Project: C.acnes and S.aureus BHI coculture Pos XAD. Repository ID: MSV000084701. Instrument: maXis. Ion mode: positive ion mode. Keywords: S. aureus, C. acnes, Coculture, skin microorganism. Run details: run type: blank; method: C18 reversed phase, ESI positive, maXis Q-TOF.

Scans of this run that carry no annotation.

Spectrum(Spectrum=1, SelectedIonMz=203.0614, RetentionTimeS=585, peaks={
    97.0541: 6,
    119.0620: 5,
    122.0784: 6,
    134.0646: 7,
    148.0874: 6,
    156.1749: 7,
    162.1109: 5,
    169.0774: 8,
    188.0413: 22,
    203.0622: 100
})

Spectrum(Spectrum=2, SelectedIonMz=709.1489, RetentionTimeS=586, peaks={
    223.0621: 11,
    225.0517: 7,
    227.0376: 5,
    299.0559: 5,
    300.0623: 6,
    301.0612: 6,
    355.0621: 5,
    356.0665: 6,
    357.0656: 8,
    709.1447: 100
})

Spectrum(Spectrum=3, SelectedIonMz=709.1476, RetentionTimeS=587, peaks={
    224.0637: 8,
    225.0471: 5,
    299.0547: 6,
    300.0620: 8,
    301.0620: 5,
    356.0767: 7,
    357.0702: 13,
    373.0714: 5,
    705.4572: 5,
    709.1470: 100
})

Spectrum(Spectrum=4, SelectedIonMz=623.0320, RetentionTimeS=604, peaks={
    393.9689: 21,
    413.9805: 13,
    415.9724: 10,
    455.9871: 22,
    475.9946: 21,
    477.9895: 28,
    540.0059: 100,
    541.0093: 11,
    558.0184: 39,
    623.0330: 93
})

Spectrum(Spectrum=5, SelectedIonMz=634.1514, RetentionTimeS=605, peaks={
    224.0620: 5,
    225.0591: 5,
    287.0068: 7,
    299.0640: 5,
    301.0591: 7,
    356.0684: 7,
    357.0669: 11,
    358.0669: 8,
    359.0658: 5,
    634.1509: 100
})

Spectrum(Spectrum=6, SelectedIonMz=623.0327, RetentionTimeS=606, peaks={
    393.9679: 16,
    413.9777: 10,
    415.9716: 11,
    455.9861: 14,
    475.9941: 18,
    477.9871: 31,
    540.0040: 88,
    541.0121: 10,
    558.0182: 28,
    623.0308: 100
})

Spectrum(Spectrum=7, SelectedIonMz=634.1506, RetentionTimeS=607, peaks={
    223.0623: 6,
    225.0572: 6,
    287.0074: 6,
    299.0609: 5,
    301.0591: 7,
    356.0686: 6,
    357.0676: 9,
    358.0686: 10,
    359.0641: 5,
    634.1506: 100
})

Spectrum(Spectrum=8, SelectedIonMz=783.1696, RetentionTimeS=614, peaks={
    223.0565: 13,
    225.0489: 10,
    300.0655: 7,
    301.0592: 15,
    355.0685: 19,
    357.0785: 10,
    359.0223: 19,
    361.0276: 8,
    551.3241: 10,
    783.1647: 100
})

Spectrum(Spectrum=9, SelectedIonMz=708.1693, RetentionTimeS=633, peaks={
    223.0622: 5,
    225.0464: 6,
    300.0618: 6,
    301.0603: 7,
    355.0683: 6,
    356.0696: 9,
    357.0689: 11,
    358.0677: 8,
    361.0245: 7,
    708.1706: 100
})

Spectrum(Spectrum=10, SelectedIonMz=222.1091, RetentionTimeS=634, peaks={
    136.0234: 30,
    161.0670: 27,
    167.1031: 27,
    183.1196: 32,
    190.0677: 35,
    191.0003: 38,
    204.0752: 30,
    207.0288: 100,
    209.0065: 49
})

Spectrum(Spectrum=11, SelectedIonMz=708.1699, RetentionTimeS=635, peaks={
    223.0632: 5,
    299.0612: 4,
    300.0618: 4,
    301.0596: 5,
    355.0688: 5,
    356.0706: 7,
    357.0678: 11,
    358.0673: 7,
    361.0258: 6,
    708.1693: 100
})

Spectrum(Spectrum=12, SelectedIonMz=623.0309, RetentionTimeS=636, peaks={
    331.9498: 19,
    393.9701: 23,
    413.9801: 14,
    455.9863: 19,
    475.9942: 20,
    477.9849: 37,
    540.0054: 100,
    541.0106: 11,
    558.0186: 22,
    623.0300: 79
})

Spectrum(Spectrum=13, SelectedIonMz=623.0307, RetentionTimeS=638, peaks={
    331.9524: 14,
    393.9692: 29,
    413.9737: 12,
    415.9718: 14,
    455.9890: 26,
    475.9931: 26,
    477.9911: 43,
    540.0057: 100,
    558.0164: 27,
    623.0331: 99
})

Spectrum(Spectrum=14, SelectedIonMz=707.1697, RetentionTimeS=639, peaks={
    223.0643: 21,
    225.0443: 15,
    285.0114: 14,
    299.0639: 16,
    301.0574: 11,
    355.0695: 13,
    356.0716: 14,
    357.0678: 23,
    360.0315: 15,
    707.1680: 100
})

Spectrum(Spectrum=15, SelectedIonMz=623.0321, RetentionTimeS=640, peaks={
    351.9554: 13,
    393.9691: 22,
    413.9743: 16,
    415.9699: 13,
    455.9881: 22,
    475.9880: 26,
    477.9891: 43,
    540.0054: 91,
    558.0149: 28,
    623.0287: 100
})

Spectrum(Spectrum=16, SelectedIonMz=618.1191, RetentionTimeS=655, peaks={
    299.0617: 12,
    357.0662: 10,
    475.9984: 11,
    477.9952: 23,
    540.0031: 72,
    559.5133: 37,
    560.4965: 11,
    615.5788: 25,
    616.5826: 22,
    618.1223: 100
})

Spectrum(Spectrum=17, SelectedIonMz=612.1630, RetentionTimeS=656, peaks={
    223.0620: 55,
    224.0631: 14,
    225.0420: 54,
    226.0414: 14,
    281.0503: 11,
    285.0058: 16,
    299.0617: 100,
    300.0600: 25,
    355.0686: 39,
    356.0699: 17
})

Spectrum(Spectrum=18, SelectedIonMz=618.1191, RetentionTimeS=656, peaks={
    393.9671: 16,
    455.9833: 19,
    477.9913: 21,
    540.0029: 71,
    558.0120: 16,
    559.5139: 30,
    560.5189: 15,
    615.5754: 34,
    616.5825: 18,
    618.1218: 100
})

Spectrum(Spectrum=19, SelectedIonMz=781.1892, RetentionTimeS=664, peaks={
    223.0627: 5,
    285.0093: 6,
    299.0618: 9,
    300.0607: 6,
    355.0673: 11,
    356.0678: 10,
    357.0666: 10,
    359.0298: 6,
    360.0318: 7,
    781.1887: 100
})

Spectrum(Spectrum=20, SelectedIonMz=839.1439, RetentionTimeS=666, peaks={
    781.1869: 100,
    782.1892: 65,
    783.1864: 54,
    784.1874: 21,
    785.1900: 4
})

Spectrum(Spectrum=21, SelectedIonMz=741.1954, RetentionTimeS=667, peaks={
    167.0544: 63,
    225.0406: 18,
    239.0943: 29,
    299.0611: 100,
    300.0593: 26,
    344.9750: 20,
    355.0672: 14,
    359.0258: 61,
    360.0271: 17,
    415.0357: 22
})

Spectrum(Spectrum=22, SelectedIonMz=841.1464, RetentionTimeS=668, peaks={
    541.1230: 5,
    543.1116: 4,
    781.1909: 100,
    782.1870: 99,
    783.1906: 82,
    784.1880: 38,
    785.1797: 17,
    786.1937: 4,
    841.1558: 4
})

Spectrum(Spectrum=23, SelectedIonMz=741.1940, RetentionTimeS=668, peaks={
    167.0539: 49,
    225.0436: 15,
    239.0951: 36,
    281.0486: 12,
    299.0591: 100,
    300.0610: 23,
    301.0602: 14,
    359.0286: 47,
    360.0284: 17,
    415.0315: 14
})

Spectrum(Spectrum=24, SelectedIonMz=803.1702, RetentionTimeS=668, peaks={
    285.0381: 24,
    359.0555: 48,
    360.0586: 21,
    467.1022: 81,
    468.0975: 31,
    469.1034: 26,
    541.1203: 100,
    542.1224: 60,
    543.1205: 33,
    615.1447: 15
})

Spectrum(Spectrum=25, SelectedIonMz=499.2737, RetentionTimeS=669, peaks={
    193.0992: 3,
    195.1223: 3,
    227.0270: 3,
    259.1014: 4,
    372.2379: 3,
    434.0836: 3,
    441.2245: 6,
    497.2700: 3,
    499.2725: 100
})

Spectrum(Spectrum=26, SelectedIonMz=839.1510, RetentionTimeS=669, peaks={
    223.0710: 3,
    355.0742: 3,
    359.0603: 6,
    781.1880: 100,
    782.1880: 73,
    783.1877: 57,
    784.1820: 17,
    785.1668: 6
})

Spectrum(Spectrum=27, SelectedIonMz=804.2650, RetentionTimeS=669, peaks={
    285.0398: 17,
    359.0554: 48,
    360.0537: 15,
    467.0986: 88,
    468.0971: 48,
    469.0954: 14,
    541.1174: 100,
    542.1224: 39,
    543.1143: 38,
    544.1187: 27
})

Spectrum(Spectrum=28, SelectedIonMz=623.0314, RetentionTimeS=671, peaks={
    289.9398: 14,
    393.9699: 20,
    413.9713: 23,
    455.9869: 12,
    475.9850: 31,
    477.9875: 29,
    540.0023: 91,
    541.0079: 13,
    558.0161: 40,
    623.0321: 100
})

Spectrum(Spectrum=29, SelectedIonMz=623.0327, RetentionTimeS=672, peaks={
    351.9545: 12,
    393.9772: 17,
    413.9795: 15,
    415.9731: 13,
    455.9876: 17,
    475.9923: 27,
    477.9884: 35,
    540.0073: 100,
    558.0110: 23,
    623.0355: 63
})

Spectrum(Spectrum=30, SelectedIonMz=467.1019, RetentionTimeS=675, peaks={
    163.0477: 5,
    246.0562: 4,
    253.1639: 4,
    465.2304: 5,
    467.1001: 100
})

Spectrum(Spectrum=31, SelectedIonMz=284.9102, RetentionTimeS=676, peaks={
    110.0810: 32,
    160.0837: 28,
    181.0510: 39,
    207.1608: 24,
    225.1605: 100,
    226.1507: 53,
    238.1034: 38,
    243.1340: 32
})

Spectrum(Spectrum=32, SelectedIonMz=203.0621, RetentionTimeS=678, peaks={
    109.0234: 7,
    122.0715: 7,
    140.1038: 7,
    158.1154: 10,
    163.0351: 9,
    163.0931: 9,
    170.0878: 17,
    188.0350: 10,
    189.0462: 7,
    203.0599: 100
})

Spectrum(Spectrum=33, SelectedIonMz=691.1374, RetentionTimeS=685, peaks={
    223.0640: 5,
    225.0440: 6,
    226.0402: 4,
    227.0365: 5,
    299.0621: 6,
    300.0648: 5,
    301.0571: 9,
    355.0702: 3,
    357.0649: 6,
    691.1359: 100
})

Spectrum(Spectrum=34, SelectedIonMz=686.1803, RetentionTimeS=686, peaks={
    223.0634: 84,
    224.0618: 19,
    225.0443: 31,
    285.0094: 20,
    299.0605: 100,
    300.0601: 21,
    301.0582: 17,
    355.0688: 71,
    356.0720: 30,
    371.0979: 16
})

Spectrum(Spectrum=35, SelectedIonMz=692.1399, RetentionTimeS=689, peaks={
    225.0614: 7,
    287.0069: 7,
    299.0655: 7,
    300.0599: 8,
    301.0633: 16,
    302.0504: 7,
    303.0593: 7,
    355.0717: 6,
    357.0717: 10,
    692.1426: 100
})

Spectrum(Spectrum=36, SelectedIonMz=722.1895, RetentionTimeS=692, peaks={
    237.0801: 41,
    238.0764: 22,
    239.0852: 36,
    301.0539: 22,
    356.0614: 24,
    357.0658: 54,
    358.0660: 30,
    373.0833: 20,
    431.0880: 24,
    722.1927: 100
})

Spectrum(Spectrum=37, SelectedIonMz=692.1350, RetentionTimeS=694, peaks={
    225.0629: 66,
    301.0594: 49,
    329.1212: 49,
    356.0687: 66,
    357.0630: 100,
    435.1038: 51,
    519.3836: 55,
    559.5176: 97,
    602.4260: 55,
    631.1870: 59
})

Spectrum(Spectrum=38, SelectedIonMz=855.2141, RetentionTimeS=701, peaks={
    223.0637: 10,
    285.0096: 7,
    299.0602: 10,
    300.0572: 11,
    355.0677: 19,
    356.0682: 18,
    357.0677: 13,
    359.0295: 10,
    373.0876: 7,
    855.2083: 100
})

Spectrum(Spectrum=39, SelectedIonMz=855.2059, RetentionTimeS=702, peaks={
    299.0607: 16,
    300.0623: 7,
    301.0590: 7,
    355.0686: 22,
    356.0680: 15,
    357.0682: 18,
    359.0280: 12,
    360.0292: 7,
    361.0249: 9,
    855.2061: 100
})

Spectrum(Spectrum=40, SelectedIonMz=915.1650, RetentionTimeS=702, peaks={
    420.9999: 5,
    541.1153: 4,
    542.1291: 5,
    855.2064: 100,
    856.0044: 3,
    856.2058: 78,
    857.1997: 97,
    858.2044: 41,
    859.2034: 27,
    860.2001: 9
})

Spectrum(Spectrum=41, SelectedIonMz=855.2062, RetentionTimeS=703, peaks={
    223.0631: 11,
    299.0607: 18,
    300.0597: 7,
    355.0686: 26,
    356.0684: 18,
    357.0665: 22,
    359.0282: 12,
    360.0257: 7,
    361.0245: 9,
    855.2056: 100
})

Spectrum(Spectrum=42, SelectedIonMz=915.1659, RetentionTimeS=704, peaks={
    542.1328: 6,
    855.2065: 100,
    856.2078: 67,
    857.2009: 64,
    858.2030: 42,
    859.2061: 15,
    860.1926: 4,
    915.1787: 7
})

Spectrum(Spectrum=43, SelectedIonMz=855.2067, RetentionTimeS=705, peaks={
    223.0615: 9,
    299.0605: 16,
    300.0599: 8,
    355.0684: 20,
    356.0693: 16,
    357.0658: 15,
    359.0273: 12,
    360.0272: 9,
    361.0251: 8,
    855.2053: 100
})

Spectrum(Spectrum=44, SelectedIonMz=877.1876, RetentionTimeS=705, peaks={
    211.0183: 11,
    359.0544: 39,
    433.0737: 30,
    467.0995: 34,
    468.1029: 18,
    541.1183: 100,
    542.1211: 49,
    543.1178: 37,
    615.1334: 11,
    616.1475: 10
})

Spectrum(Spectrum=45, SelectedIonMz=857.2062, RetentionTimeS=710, peaks={
    132.9855: 10,
    169.0535: 7,
    225.0231: 7,
    375.0684: 7,
    429.0893: 7,
    445.1158: 7,
    855.2141: 100,
    857.2128: 85
})

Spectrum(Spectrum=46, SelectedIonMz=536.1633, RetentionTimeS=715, peaks={
    167.0528: 49,
    225.0457: 19,
    239.0939: 13,
    281.0547: 14,
    282.2794: 12,
    299.0609: 100,
    300.0601: 35,
    301.0569: 15,
    344.9762: 25,
    359.0271: 15
})

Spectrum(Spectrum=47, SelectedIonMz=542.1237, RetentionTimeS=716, peaks={
    167.0519: 6,
    184.9823: 6,
    256.2578: 7,
    282.2714: 6,
    299.0584: 6,
    303.0601: 8,
    418.0370: 10,
    499.2699: 8,
    500.2837: 6,
    542.1199: 100
})

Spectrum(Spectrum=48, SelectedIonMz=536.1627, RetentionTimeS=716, peaks={
    149.0435: 10,
    167.0543: 44,
    225.0424: 12,
    239.0924: 12,
    281.0501: 11,
    299.0599: 100,
    300.0609: 26,
    301.0550: 12,
    344.9746: 24,
    415.0333: 12
})

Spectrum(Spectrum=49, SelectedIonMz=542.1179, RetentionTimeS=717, peaks={
    168.0547: 3,
    284.2825: 3,
    299.0567: 4,
    300.0564: 4,
    301.0594: 10,
    302.0573: 9,
    303.0569: 6,
    347.9727: 3,
    348.9691: 3,
    542.1179: 100
})

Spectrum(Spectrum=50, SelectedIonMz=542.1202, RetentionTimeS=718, peaks={
    167.0545: 4,
    169.0553: 3,
    176.0662: 3,
    282.0389: 3,
    299.0656: 4,
    300.0616: 4,
    301.0540: 8,
    302.0592: 5,
    361.0185: 3,
    542.1205: 100
})

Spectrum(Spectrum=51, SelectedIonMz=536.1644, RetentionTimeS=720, peaks={
    149.0452: 7,
    167.0550: 56,
    225.0428: 13,
    239.0933: 12,
    281.0491: 11,
    299.0608: 100,
    300.0605: 26,
    301.0583: 13,
    344.9747: 22,
    359.0284: 13
})

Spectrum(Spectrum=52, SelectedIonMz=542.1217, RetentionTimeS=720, peaks={
    224.0587: 2,
    226.0440: 2,
    227.0356: 3,
    300.0650: 4,
    301.0586: 9,
    302.0606: 7,
    303.0541: 5,
    347.9720: 3,
    418.0332: 2,
    542.1212: 100
})

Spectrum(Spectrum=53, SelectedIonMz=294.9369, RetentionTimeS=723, peaks={
    125.0719: 31,
    131.0054: 10,
    164.9961: 10,
    193.1297: 10,
    221.1660: 25,
    237.1446: 9,
    248.1467: 9,
    249.1588: 100,
    250.1583: 13,
    293.1821: 9
})

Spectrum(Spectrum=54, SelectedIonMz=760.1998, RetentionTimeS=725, peaks={
    223.0620: 50,
    224.0644: 22,
    225.0450: 43,
    299.0595: 100,
    300.0625: 31,
    355.0702: 98,
    356.0691: 32,
    359.0244: 29,
    371.1042: 26,
    429.0843: 26
})

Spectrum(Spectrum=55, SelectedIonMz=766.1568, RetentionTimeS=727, peaks={
    223.0635: 20,
    224.0657: 10,
    299.0622: 27,
    300.0665: 9,
    301.0542: 15,
    302.0623: 11,
    355.0647: 12,
    357.0672: 10,
    358.0619: 15,
    766.1541: 100
})

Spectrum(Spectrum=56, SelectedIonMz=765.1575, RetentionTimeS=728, peaks={
    223.0617: 19,
    225.0497: 9,
    299.0632: 20,
    300.0604: 8,
    301.0580: 16,
    355.0709: 14,
    356.0736: 17,
    357.0665: 11,
    371.1018: 6,
    765.1558: 100
})

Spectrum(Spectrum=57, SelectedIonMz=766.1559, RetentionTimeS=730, peaks={
    223.0632: 11,
    225.0555: 9,
    284.9994: 9,
    299.0586: 10,
    300.0585: 9,
    355.0697: 11,
    356.0750: 9,
    357.0670: 10,
    373.0996: 11,
    766.1552: 100
})

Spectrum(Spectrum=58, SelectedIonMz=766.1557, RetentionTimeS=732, peaks={
    223.0611: 18,
    225.0425: 11,
    299.0597: 16,
    300.0599: 11,
    356.0665: 10,
    357.0612: 10,
    358.0622: 10,
    371.1026: 15,
    374.1022: 14,
    766.1595: 100
})

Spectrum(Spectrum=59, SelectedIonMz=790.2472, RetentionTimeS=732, peaks={
    167.0553: 23,
    237.0788: 100,
    239.0903: 18,
    299.0600: 80,
    355.0690: 88,
    357.0651: 27,
    359.0258: 40,
    360.0280: 27,
    371.1028: 27,
    429.0904: 41
})

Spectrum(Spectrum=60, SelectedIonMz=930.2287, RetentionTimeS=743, peaks={
    223.0609: 16,
    355.0669: 33,
    356.0700: 19,
    357.0676: 25,
    358.0756: 11,
    361.0233: 12,
    374.0866: 10,
    430.0835: 10,
    431.0909: 10,
    930.2325: 100
})
